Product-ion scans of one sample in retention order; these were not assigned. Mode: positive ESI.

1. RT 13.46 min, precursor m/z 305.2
m/z: 52.1, 73.4, 75.9, 91.5, 103.8, 111.2, 125.1, 138.9, 143.9, 163.0, 175.0, 203.8, 203.9, 209.1, 222.9, 234.6, 244.0, 249.2, 254.6, 265.9, 280.9, 282.1, 285.2, 286.2, 299.9, 303.1, 305.0, 305.2
norm. int.: 6, 5, 5, 5, 5, 7, 5, 6, 5, 5, 5, 5, 5, 5, 5, 5, 5, 13, 6, 6, 5, 5, 8, 5, 5, 5, 5, 100

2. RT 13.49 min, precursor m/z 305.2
m/z: 51.9, 97.9, 114.0, 159.0, 159.1, 161.2, 163.3, 164.6, 170.5, 178.6, 190.0, 197.5, 199.1, 200.1, 201.2, 208.9, 249.2, 252.4, 264.6, 264.8, 265.9, 277.1, 280.9, 285.2, 303.1, 303.2, 305.2, 305.2
norm. int.: 3, 3, 4, 3, 3, 3, 3, 4, 4, 3, 3, 3, 3, 4, 3, 4, 16, 3, 3, 4, 3, 4, 4, 7, 5, 3, 100, 5

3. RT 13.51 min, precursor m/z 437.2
m/z: 52.2, 68.0, 76.5, 139.0, 158.1, 159.0, 168.0, 172.2, 249.2, 258.7, 275.2, 303.1, 321.8, 345.1, 357.3, 358.4, 368.6, 375.1, 378.1, 378.2, 394.2, 415.8, 421.4, 422.4, 428.8, 433.6, 437.2, 437.4
norm. int.: 6, 6, 6, 5, 5, 5, 6, 6, 6, 5, 5, 5, 6, 5, 6, 5, 5, 6, 6, 6, 5, 5, 7, 5, 5, 5, 100, 9

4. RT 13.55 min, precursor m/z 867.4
m/z: 103.3, 133.6, 146.8, 200.9, 249.2, 259.2, 290.3, 323.8, 352.8, 362.1, 388.9, 403.4, 437.2, 438.2, 449.5, 450.2, 453.2, 453.3, 453.8, 454.2, 455.2, 456.2, 457.2, 518.8, 533.6, 694.5, 714.0, 804.7
norm. int.: 3, 4, 2, 2, 3, 2, 3, 2, 3, 3, 3, 4, 3, 5, 3, 2, 100, 3, 2, 40, 17, 3, 3, 3, 3, 3, 2, 3

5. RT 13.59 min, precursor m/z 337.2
m/z: 50.7, 52.6, 90.3, 92.6, 113.4, 117.9, 119.1, 122.1, 129.1, 173.1, 175.1, 177.3, 193.2, 194.9, 197.1, 227.1, 228.1, 230.6, 239.2, 245.6, 265.9, 272.2, 273.1, 297.9, 299.2, 319.2, 335.2, 337.2
norm. int.: 7, 5, 6, 6, 6, 5, 5, 5, 5, 6, 6, 5, 5, 6, 5, 6, 6, 8, 36, 8, 5, 5, 6, 5, 5, 8, 5, 100

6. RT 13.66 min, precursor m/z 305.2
m/z: 51.5, 63.8, 67.5, 80.5, 104.0, 114.1, 122.0, 123.0, 141.2, 151.1, 158.5, 166.9, 171.9, 211.1, 217.9, 229.0, 245.4, 259.1, 263.9, 265.9, 271.1, 283.1, 287.2, 291.5, 303.1, 304.8, 305.1, 305.2
norm. int.: 5, 8, 5, 6, 5, 5, 6, 5, 5, 7, 7, 7, 7, 5, 5, 5, 5, 5, 5, 5, 5, 5, 5, 5, 65, 6, 6, 100

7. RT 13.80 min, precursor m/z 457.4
m/z: 61.9, 68.6, 105.0, 123.8, 134.1, 175.0, 183.9, 213.3, 220.1, 245.2, 249.2, 280.5, 282.1, 293.2, 301.0, 324.3, 325.3, 326.3, 328.2, 361.1, 368.0, 399.2, 399.3, 403.8, 425.4, 449.2, 454.3, 457.4
norm. int.: 5, 6, 6, 8, 11, 6, 7, 7, 7, 6, 6, 8, 5, 6, 7, 96, 20, 7, 6, 5, 6, 8, 6, 6, 7, 7, 6, 100

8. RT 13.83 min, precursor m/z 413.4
m/z: 109.1, 119.1, 129.0, 152.1, 165.7, 166.8, 172.6, 182.1, 210.0, 219.2, 219.2, 223.5, 239.2, 246.6, 254.2, 265.6, 268.2, 278.0, 288.8, 324.3, 325.3, 326.3, 337.0, 365.1, 411.2, 413.2, 413.3, 413.4
norm. int.: 5, 10, 6, 9, 6, 6, 7, 6, 7, 7, 5, 5, 5, 7, 5, 5, 6, 7, 5, 100, 17, 7, 5, 6, 6, 7, 6, 35

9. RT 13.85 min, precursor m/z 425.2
m/z: 137.0, 149.8, 172.1, 200.5, 209.2, 227.0, 233.9, 245.1, 254.1, 267.2, 274.5, 280.2, 289.1, 316.7, 317.2, 359.0, 363.0, 369.3, 376.3, 376.4, 388.1, 407.2, 414.2, 423.1, 423.3, 423.3, 425.2, 425.4
norm. int.: 5, 5, 7, 4, 4, 4, 4, 4, 4, 4, 4, 4, 4, 4, 5, 5, 4, 5, 4, 5, 4, 19, 5, 5, 4, 4, 100, 4

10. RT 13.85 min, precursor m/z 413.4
m/z: 103.0, 105.5, 106.0, 119.1, 151.1, 154.6, 185.6, 197.7, 202.9, 233.5, 249.1, 254.2, 260.0, 287.8, 290.0, 291.3, 306.4, 308.1, 324.3, 325.1, 325.3, 326.3, 345.8, 349.2, 371.4, 380.2, 393.3, 413.4
norm. int.: 6, 6, 8, 14, 6, 7, 6, 7, 7, 7, 6, 5, 7, 7, 6, 5, 6, 6, 100, 8, 23, 11, 5, 6, 5, 6, 6, 99

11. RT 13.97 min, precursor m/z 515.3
m/z: 176.6, 184.1, 214.1, 223.2, 249.1, 302.2, 333.1, 369.0, 388.8, 431.2, 432.2, 439.0, 447.8, 453.5, 461.2, 495.3, 499.3, 515.3, 515.3
norm. int.: 5, 11, 6, 6, 8, 6, 7, 6, 7, 7, 7, 6, 7, 7, 7, 6, 4, 100, 6

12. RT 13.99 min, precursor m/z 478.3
m/z: 82.9, 107.8, 108.1, 109.1, 110.1, 116.5, 121.1, 123.1, 134.0, 135.1, 137.1, 177.2, 191.9, 241.7, 245.2, 261.1, 280.1, 282.4, 283.7, 307.3, 329.0, 337.3, 338.3, 391.1, 409.0, 460.3, 461.4, 478.3
norm. int.: 10, 8, 8, 7, 8, 7, 11, 7, 8, 8, 8, 8, 8, 8, 8, 7, 8, 7, 8, 8, 11, 100, 19, 8, 7, 12, 12, 14

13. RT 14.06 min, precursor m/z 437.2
m/z: 140.1, 157.1, 173.1, 190.1, 215.2, 216.8, 238.0, 250.6, 254.3, 291.1, 292.1, 302.8, 306.1, 320.9, 321.5, 355.3, 365.3, 373.8, 375.5, 383.5, 415.7, 421.2, 421.3, 421.4, 428.2, 435.3, 437.2, 437.3
norm. int.: 4, 4, 5, 4, 4, 4, 4, 4, 5, 4, 4, 5, 4, 5, 4, 4, 4, 4, 5, 4, 4, 4, 4, 5, 4, 4, 100, 5

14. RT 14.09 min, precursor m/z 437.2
m/z: 151.0, 151.2, 167.2, 173.2, 233.2, 263.4, 271.2, 298.7, 303.1, 316.9, 338.3, 338.9, 339.0, 339.6, 355.5, 361.3, 372.1, 372.8, 376.1, 379.2, 380.1, 397.0, 397.2, 421.4, 422.4, 437.2, 437.3, 437.4
norm. int.: 7, 8, 9, 8, 8, 9, 7, 9, 9, 8, 7, 8, 8, 8, 8, 8, 7, 8, 7, 11, 7, 8, 8, 10, 7, 100, 8, 8

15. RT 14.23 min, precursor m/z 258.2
m/z: 64.8, 129.0, 165.1, 174.9, 179.9, 180.3, 186.9, 189.9, 191.9, 201.2, 202.9, 212.1, 233.9, 237.3, 240.2, 241.2, 242.2, 245.2, 258.2
norm. int.: 57, 33, 31, 34, 34, 31, 33, 69, 29, 31, 42, 40, 30, 34, 71, 36, 33, 30, 100

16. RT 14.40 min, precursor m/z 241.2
m/z: 58.7, 62.0, 75.2, 79.2, 86.2, 88.2, 100.6, 103.3, 130.0, 133.1, 156.0, 180.8, 188.8, 189.0, 196.7, 207.1, 211.6, 216.1, 216.3, 216.6, 220.0, 227.9, 228.2, 233.9, 239.2, 241.2
norm. int.: 7, 6, 6, 10, 10, 5, 6, 6, 8, 6, 7, 6, 7, 8, 8, 7, 9, 6, 10, 9, 5, 6, 7, 7, 15, 100

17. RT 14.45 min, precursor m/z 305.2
m/z: 62.6, 68.6, 77.9, 80.0, 82.8, 93.8, 124.5, 126.5, 146.3, 148.1, 159.1, 159.7, 163.1, 182.5, 189.7, 201.9, 213.0, 237.9, 238.9, 242.2, 245.9, 254.6, 280.9, 284.8, 289.1, 303.1, 305.2, 305.2
norm. int.: 3, 3, 3, 3, 3, 3, 5, 4, 3, 4, 3, 3, 3, 4, 4, 4, 4, 7, 3, 3, 3, 4, 3, 3, 4, 14, 100, 4

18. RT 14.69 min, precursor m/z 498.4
m/z: 50.6, 131.1, 145.1, 145.1, 146.0, 162.1, 163.7, 196.9, 236.1, 236.1, 237.1, 241.4, 272.2, 370.9, 371.8, 394.2, 399.9, 453.2, 455.0, 457.3, 459.2, 479.4, 480.4, 481.4, 495.3, 495.4, 496.4, 498.4
norm. int.: 14, 10, 9, 10, 9, 12, 11, 11, 11, 74, 11, 11, 9, 10, 10, 10, 11, 10, 11, 11, 12, 10, 10, 14, 11, 10, 14, 100

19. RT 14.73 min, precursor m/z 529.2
m/z: 53.3, 92.4, 117.1, 119.3, 163.1, 221.6, 238.1, 242.2, 260.1, 269.8, 287.1, 292.1, 293.1, 297.0, 318.2, 348.3, 351.1, 434.6, 455.8, 470.8, 493.8, 503.2, 511.3, 521.7, 526.3, 526.4, 527.4, 529.2
norm. int.: 4, 5, 4, 4, 4, 4, 11, 8, 10, 4, 4, 25, 8, 4, 4, 4, 4, 4, 4, 4, 4, 5, 4, 4, 4, 4, 6, 100

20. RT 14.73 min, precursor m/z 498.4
m/z: 68.6, 94.7, 106.1, 107.9, 121.1, 143.8, 144.1, 159.0, 159.2, 162.9, 164.0, 164.4, 173.0, 184.1, 189.2, 218.1, 236.1, 237.2, 238.2, 318.8, 324.1, 456.1, 466.4, 472.2, 480.4, 495.2, 498.0, 498.4
norm. int.: 7, 6, 8, 6, 6, 7, 7, 9, 6, 8, 6, 7, 9, 23, 7, 6, 94, 10, 9, 8, 7, 8, 7, 7, 9, 7, 7, 100

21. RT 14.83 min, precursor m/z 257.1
m/z: 47.8, 69.2, 75.4, 100.3, 111.7, 137.3, 165.0, 168.8, 174.9, 178.9, 183.9, 186.5, 195.9, 197.9, 201.9, 205.1, 206.2, 213.9, 216.0, 233.9, 235.5, 238.1, 246.0, 251.2, 254.9, 255.1, 257.2, 257.3
norm. int.: 7, 7, 9, 8, 7, 7, 7, 8, 7, 8, 13, 7, 7, 8, 7, 10, 8, 10, 7, 8, 7, 10, 9, 12, 9, 20, 100, 8

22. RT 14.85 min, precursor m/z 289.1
m/z: 70.0, 109.1, 115.1, 155.0, 157.0, 172.0, 175.1, 181.9, 183.1, 184.9, 189.3, 207.5, 211.6, 215.1, 216.1, 222.8, 227.9, 231.0, 233.1, 233.1, 245.0, 245.9, 271.2, 272.2, 279.7, 287.2, 289.2, 289.2
norm. int.: 5, 5, 6, 5, 5, 5, 6, 6, 6, 6, 5, 6, 5, 5, 6, 5, 6, 5, 6, 53, 5, 5, 6, 5, 6, 5, 100, 6

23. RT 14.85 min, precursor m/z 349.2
m/z: 62.9, 124.0, 179.2, 206.0, 217.2, 232.0, 237.2, 245.9, 251.1, 256.4, 257.1, 283.2, 286.6, 289.2, 297.4, 310.6, 310.8, 318.9, 347.2, 347.2, 349.0, 349.1, 349.2
norm. int.: 6, 7, 6, 6, 6, 6, 6, 6, 5, 7, 5, 6, 6, 16, 5, 8, 6, 6, 5, 5, 5, 5, 100

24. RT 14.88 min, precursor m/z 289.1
m/z: 59.6, 90.3, 106.2, 106.8, 111.0, 117.4, 148.4, 159.5, 177.0, 206.1, 208.4, 208.9, 211.2, 214.9, 220.9, 233.1, 233.4, 234.4, 236.9, 240.6, 249.3, 251.0, 263.2, 269.2, 275.7, 287.2, 287.2, 289.2
norm. int.: 6, 5, 5, 5, 5, 5, 5, 5, 13, 6, 5, 5, 5, 5, 5, 34, 6, 5, 5, 5, 5, 5, 5, 5, 6, 5, 5, 100

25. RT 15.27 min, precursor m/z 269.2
m/z: 61.7, 106.8, 106.9, 136.0, 155.0, 157.0, 185.2, 193.2, 203.1, 206.9, 207.2, 216.9, 217.2, 219.4, 221.9, 228.9, 230.4, 232.1, 235.6, 239.3, 240.0, 246.1, 249.0, 249.1, 251.2, 264.4, 267.2, 269.2
norm. int.: 5, 7, 5, 6, 6, 5, 6, 6, 6, 6, 6, 6, 6, 6, 7, 7, 6, 6, 5, 6, 6, 6, 7, 6, 5, 6, 8, 100

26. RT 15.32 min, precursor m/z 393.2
m/z: 71.5, 99.1, 108.0, 120.2, 135.7, 139.7, 183.0, 192.1, 195.1, 203.1, 217.1, 246.9, 247.9, 253.7, 284.1, 286.9, 296.1, 307.2, 323.1, 325.2, 338.2, 353.7, 367.7, 372.1, 376.3, 391.3, 393.2, 393.3
norm. int.: 6, 6, 5, 5, 5, 7, 8, 5, 5, 5, 6, 5, 5, 5, 5, 5, 5, 5, 5, 5, 5, 6, 5, 5, 5, 5, 100, 5

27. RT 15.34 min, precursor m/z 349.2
m/z: 58.3, 65.8, 67.0, 84.0, 116.9, 122.1, 149.0, 151.1, 151.8, 166.0, 173.7, 215.2, 221.1, 238.0, 241.9, 275.9, 278.8, 293.2, 305.2, 311.8, 316.6, 319.0, 333.3, 342.3, 346.3, 347.2, 347.3, 349.2
norm. int.: 3, 3, 5, 3, 4, 4, 4, 5, 3, 3, 4, 4, 4, 4, 4, 3, 3, 3, 3, 3, 4, 3, 3, 3, 4, 4, 4, 100

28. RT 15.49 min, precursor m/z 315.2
m/z: 109.1, 134.9, 150.1, 157.1, 165.1, 171.0, 183.1, 187.0, 189.0, 214.9, 217.6, 223.1, 229.2, 231.0, 253.2, 254.2, 255.2, 267.6, 271.2, 272.3, 291.7, 294.9, 295.9, 307.0, 313.1, 313.2, 315.2, 315.2
norm. int.: 9, 8, 6, 7, 5, 8, 7, 5, 5, 6, 6, 6, 7, 6, 7, 6, 6, 5, 12, 7, 6, 8, 7, 5, 6, 6, 100, 7

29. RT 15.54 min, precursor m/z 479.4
m/z: 72.2, 79.1, 113.1, 126.1, 150.6, 156.4, 166.2, 167.1, 254.6, 266.2, 271.3, 277.0, 312.8, 321.3, 350.1, 354.8, 377.3, 394.1, 421.4, 422.4, 424.4, 442.3, 446.3, 452.1, 461.4, 462.4, 463.4, 479.4
norm. int.: 7, 8, 7, 7, 9, 7, 8, 10, 8, 7, 7, 8, 7, 23, 8, 9, 9, 9, 24, 7, 8, 8, 9, 8, 60, 17, 9, 100

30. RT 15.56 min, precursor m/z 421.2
m/z: 125.0, 127.0, 147.0, 149.0, 173.0, 184.1, 195.1, 198.1, 211.1, 233.7, 243.1, 256.2, 257.2, 290.0, 301.2, 357.9, 358.5, 365.3, 383.3, 386.0, 418.2, 419.2, 421.2
norm. int.: 9, 10, 6, 5, 8, 10, 8, 6, 8, 6, 9, 6, 6, 6, 6, 9, 6, 9, 8, 11, 7, 6, 100

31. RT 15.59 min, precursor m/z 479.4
m/z: 101.2, 139.0, 163.3, 207.8, 225.1, 237.1, 273.0, 295.9, 315.1, 321.3, 322.3, 335.1, 338.1, 353.3, 411.1, 421.4, 435.1, 446.3, 459.4, 461.4, 461.4, 462.4, 462.5, 462.6, 463.4, 476.4, 479.4, 479.8
norm. int.: 8, 7, 7, 7, 7, 8, 9, 7, 7, 25, 21, 7, 7, 8, 7, 28, 7, 7, 8, 8, 59, 15, 9, 7, 10, 7, 100, 7

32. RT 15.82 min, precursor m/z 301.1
m/z: 48.2, 63.3, 69.9, 105.1, 125.1, 150.1, 157.1, 159.5, 165.0, 173.1, 176.1, 178.1, 197.8, 206.2, 208.9, 254.2, 256.2, 258.6, 260.2, 261.9, 277.2, 280.9, 283.2, 284.2, 286.1, 299.2, 299.2, 301.1
norm. int.: 6, 5, 6, 5, 6, 6, 5, 7, 7, 5, 7, 6, 6, 6, 6, 5, 5, 6, 8, 5, 6, 8, 6, 7, 6, 15, 10, 100

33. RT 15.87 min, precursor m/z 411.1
m/z: 84.6, 90.7, 104.1, 111.8, 131.1, 140.3, 183.1, 185.1, 209.1, 213.2, 235.1, 239.2, 273.1, 276.1, 286.0, 305.1, 317.3, 322.6, 354.1, 362.2, 362.9, 374.3, 379.5, 382.0, 382.2, 409.3, 411.1, 411.3
norm. int.: 11, 9, 10, 9, 9, 11, 8, 9, 10, 9, 10, 9, 9, 10, 11, 11, 9, 9, 9, 8, 9, 8, 10, 8, 8, 9, 100, 16

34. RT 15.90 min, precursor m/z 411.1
m/z: 189.0, 213.9, 222.2, 242.3, 244.0, 250.2, 273.6, 277.6, 292.2, 305.7, 314.6, 324.3, 330.5, 343.3, 346.3, 366.1, 369.0, 369.2, 378.7, 380.7, 390.6, 408.3, 409.2, 409.3, 410.9, 411.1, 411.3, 411.4
norm. int.: 5, 7, 9, 8, 5, 5, 7, 5, 6, 6, 9, 6, 7, 5, 5, 6, 5, 5, 7, 6, 6, 5, 5, 7, 6, 100, 6, 5

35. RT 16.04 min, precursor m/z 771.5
m/z: 141.0, 184.9, 185.1, 192.4, 284.1, 285.2, 301.1, 325.2, 367.1, 409.2, 441.2, 443.2, 479.3, 491.6, 501.1, 502.7, 569.0, 589.1, 598.5, 642.0, 653.5, 673.4, 753.0, 768.3, 769.6, 771.5
norm. int.: 6, 6, 6, 6, 7, 6, 6, 9, 7, 5, 4, 5, 7, 6, 7, 7, 5, 5, 7, 5, 7, 6, 5, 6, 6, 100

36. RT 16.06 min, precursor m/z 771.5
m/z: 159.0, 184.1, 186.1, 231.2, 241.1, 283.2, 301.2, 307.8, 309.2, 325.1, 349.2, 351.1, 381.1, 430.7, 441.3, 451.3, 475.3, 492.1, 493.4, 567.9, 585.0, 657.9, 658.3, 660.8, 699.0, 713.4, 755.0, 771.5
norm. int.: 3, 4, 3, 4, 3, 4, 5, 4, 5, 3, 3, 5, 3, 6, 3, 5, 3, 3, 3, 4, 3, 3, 3, 4, 4, 4, 4, 100

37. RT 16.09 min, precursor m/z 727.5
m/z: 205.1, 227.0, 227.6, 300.8, 301.1, 318.2, 331.2, 334.8, 359.9, 362.8, 425.7, 431.2, 449.1, 479.2, 488.1, 492.9, 525.5, 588.5, 613.0, 638.8, 642.8, 646.0, 685.4, 686.4, 692.3, 725.5, 727.3, 727.5
norm. int.: 3, 3, 3, 3, 3, 3, 3, 3, 3, 3, 3, 3, 3, 4, 3, 3, 3, 3, 4, 3, 3, 4, 5, 5, 5, 4, 3, 100

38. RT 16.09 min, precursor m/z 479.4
m/z: 105.1, 111.1, 125.1, 141.1, 169.1, 173.0, 177.3, 212.2, 225.1, 226.1, 227.2, 283.2, 288.3, 293.8, 320.3, 326.1, 333.8, 421.4, 422.4, 426.4, 461.4, 462.4, 463.4, 477.3, 477.4, 477.5, 479.4, 479.4
norm. int.: 10, 6, 22, 6, 7, 6, 7, 6, 21, 11, 8, 8, 7, 7, 10, 7, 6, 8, 10, 7, 24, 18, 14, 7, 10, 9, 8, 100

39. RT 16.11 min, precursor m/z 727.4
m/z: 118.0, 245.1, 271.2, 284.9, 351.2, 375.3, 403.2, 411.8, 424.0, 492.4, 498.3, 555.4, 610.3, 632.2, 648.1, 651.4, 661.7, 685.4, 687.5, 708.5, 712.0, 712.3, 722.9, 723.7, 724.6, 727.4, 727.5, 727.6
norm. int.: 3, 2, 2, 3, 2, 3, 2, 3, 2, 2, 2, 3, 3, 2, 3, 3, 4, 6, 2, 3, 3, 2, 3, 2, 3, 3, 100, 3

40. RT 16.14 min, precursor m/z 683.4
m/z: 115.9, 133.1, 159.0, 171.1, 187.1, 200.1, 214.9, 215.1, 230.1, 273.2, 301.8, 333.3, 347.2, 401.2, 403.0, 433.3, 482.8, 550.1, 564.8, 581.2, 586.7, 597.3, 615.4, 621.4, 666.5, 681.3, 681.4, 683.4
norm. int.: 3, 3, 3, 3, 3, 3, 3, 3, 3, 3, 3, 3, 3, 3, 3, 3, 3, 3, 3, 3, 4, 6, 3, 3, 3, 3, 3, 100

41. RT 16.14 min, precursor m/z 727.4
m/z: 128.9, 184.1, 214.1, 219.1, 252.9, 289.3, 310.9, 343.1, 345.1, 369.1, 430.8, 451.4, 453.9, 464.4, 472.1, 486.8, 518.3, 592.5, 638.6, 638.8, 642.3, 643.5, 685.4, 686.4, 708.5, 725.5, 727.3, 727.5
norm. int.: 5, 6, 9, 5, 5, 5, 6, 5, 5, 6, 5, 5, 5, 5, 5, 5, 5, 5, 6, 6, 5, 5, 5, 6, 5, 5, 6, 100

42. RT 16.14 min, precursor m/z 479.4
m/z: 51.3, 105.1, 107.1, 125.1, 150.1, 153.0, 193.0, 195.1, 218.4, 225.1, 226.1, 229.1, 280.3, 301.2, 321.3, 337.2, 379.5, 380.5, 381.9, 403.1, 422.4, 435.3, 461.4, 462.3, 462.4, 477.3, 477.4, 479.4
norm. int.: 5, 5, 7, 5, 7, 6, 6, 6, 5, 7, 7, 5, 7, 5, 10, 5, 8, 7, 5, 8, 10, 6, 36, 8, 8, 9, 8, 100

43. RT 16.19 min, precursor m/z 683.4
m/z: 95.1, 108.6, 120.0, 144.0, 185.1, 188.8, 217.1, 228.1, 283.1, 287.1, 292.9, 312.1, 332.2, 391.2, 439.8, 467.8, 478.4, 513.9, 519.2, 536.2, 545.8, 560.2, 566.8, 613.4, 626.4, 663.4, 665.4, 683.4
norm. int.: 3, 3, 3, 3, 3, 3, 2, 3, 3, 3, 4, 2, 3, 3, 3, 3, 2, 3, 3, 3, 3, 2, 3, 2, 3, 4, 2, 100

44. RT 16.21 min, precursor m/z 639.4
m/z: 141.0, 171.1, 183.1, 184.1, 186.1, 195.0, 226.3, 305.2, 319.1, 339.3, 364.9, 378.4, 391.8, 397.2, 434.3, 436.9, 450.6, 475.6, 514.2, 553.3, 554.3, 571.9, 593.6, 602.3, 636.5, 637.1, 639.3, 639.4
norm. int.: 2, 2, 2, 2, 2, 2, 2, 2, 2, 2, 2, 2, 2, 2, 2, 2, 2, 2, 2, 3, 2, 2, 2, 2, 2, 2, 2, 100

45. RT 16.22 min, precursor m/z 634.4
m/z: 91.0, 110.1, 195.1, 213.0, 236.1, 239.1, 244.2, 269.0, 297.2, 307.9, 308.8, 311.3, 315.4, 322.0, 323.0, 327.1, 341.2, 349.2, 353.2, 377.3, 443.2, 553.3, 565.1, 569.3, 577.2, 591.0, 632.4, 634.4
norm. int.: 45, 68, 53, 51, 48, 45, 68, 60, 84, 56, 66, 47, 47, 56, 48, 52, 49, 58, 64, 55, 53, 100, 45, 48, 57, 68, 51, 75

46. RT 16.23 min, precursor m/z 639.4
m/z: 130.0, 171.1, 208.4, 233.9, 243.1, 261.1, 287.2, 287.2, 294.9, 359.2, 419.2, 513.3, 514.3, 553.3, 564.0, 567.5, 578.9, 588.3, 591.3, 592.2, 627.0, 636.5, 637.1, 637.2, 637.3, 639.3, 639.4, 639.5
norm. int.: 2, 2, 2, 2, 2, 2, 2, 2, 2, 2, 2, 3, 4, 4, 2, 2, 2, 2, 2, 2, 2, 3, 2, 2, 3, 2, 100, 2

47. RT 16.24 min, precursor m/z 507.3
m/z: 111.0, 125.0, 127.0, 127.1, 145.0, 185.1, 187.1, 221.2, 234.5, 287.1, 332.4, 336.0, 343.2, 352.9, 371.2, 381.2, 401.1, 410.8, 421.2, 423.3, 435.2, 437.2, 437.3, 441.3, 489.4, 493.3, 505.3, 507.3
norm. int.: 7, 7, 7, 9, 6, 8, 7, 6, 9, 8, 6, 8, 7, 6, 7, 10, 6, 7, 6, 6, 8, 6, 6, 8, 8, 7, 10, 100

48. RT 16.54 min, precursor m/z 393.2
m/z: 96.6, 132.7, 149.0, 171.1, 214.4, 241.2, 242.5, 260.2, 290.1, 297.2, 306.8, 309.9, 322.1, 329.3, 332.3, 337.2, 339.7, 345.2, 348.5, 353.3, 359.6, 363.2, 363.3, 364.2, 391.1, 391.3, 393.2, 393.3
norm. int.: 8, 8, 7, 9, 8, 7, 7, 10, 8, 7, 8, 8, 7, 8, 8, 8, 10, 10, 8, 9, 8, 9, 7, 7, 8, 11, 100, 9

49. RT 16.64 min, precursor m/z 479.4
m/z: 73.8, 101.0, 125.1, 126.1, 167.1, 169.1, 189.2, 204.0, 225.1, 226.1, 272.8, 301.6, 317.3, 328.5, 355.4, 364.1, 419.2, 423.4, 433.1, 441.3, 461.3, 461.4, 462.4, 463.4, 476.8, 477.3, 479.4, 479.4
norm. int.: 7, 7, 18, 7, 7, 7, 7, 8, 39, 7, 9, 7, 10, 9, 9, 7, 9, 7, 7, 7, 11, 55, 32, 15, 7, 10, 10, 100

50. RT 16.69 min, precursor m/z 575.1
m/z: 153.1, 174.6, 176.5, 190.9, 191.1, 215.0, 215.1, 231.0, 232.0, 233.0, 245.1, 251.0, 266.9, 267.0, 299.0, 302.1, 329.9, 345.1, 349.2, 387.0, 405.0, 419.1, 420.1, 481.1, 499.1, 499.9, 504.1, 575.1
norm. int.: 6, 3, 5, 3, 4, 4, 4, 8, 3, 5, 7, 4, 3, 4, 5, 4, 3, 3, 4, 8, 5, 12, 10, 14, 7, 4, 3, 100

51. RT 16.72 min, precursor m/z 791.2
m/z: 46.1, 68.5, 82.9, 91.2, 91.2, 144.5, 146.3, 162.2, 169.7, 183.4, 184.0, 184.1, 189.9, 209.8, 211.0, 215.7, 216.3, 216.6, 217.0, 217.1, 218.1, 357.6, 461.3, 595.7, 597.1, 598.1, 683.6, 788.5
norm. int.: 5, 4, 5, 5, 4, 4, 4, 6, 5, 5, 4, 8, 5, 4, 5, 6, 5, 6, 5, 100, 8, 6, 6, 4, 29, 11, 4, 8

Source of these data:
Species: Peltigera hymenina (lichen)
Mass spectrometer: maXis
Study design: Surface scrapes from 110 spots of a single Peltigera lichen piece were extracted and analysed by LC-MS/MS to map small molecules and assign them to the microbial producers. The runs are spatial samples of one specimen, with no treatment groups.
Material: lichen surface scrape
Method: UHPLC C18, Maxis Q-TOF, positive ESI
Extract: 50:50 acetonitrile/water
Dataset: Peltigera sp Lichen Average Surface Scrape
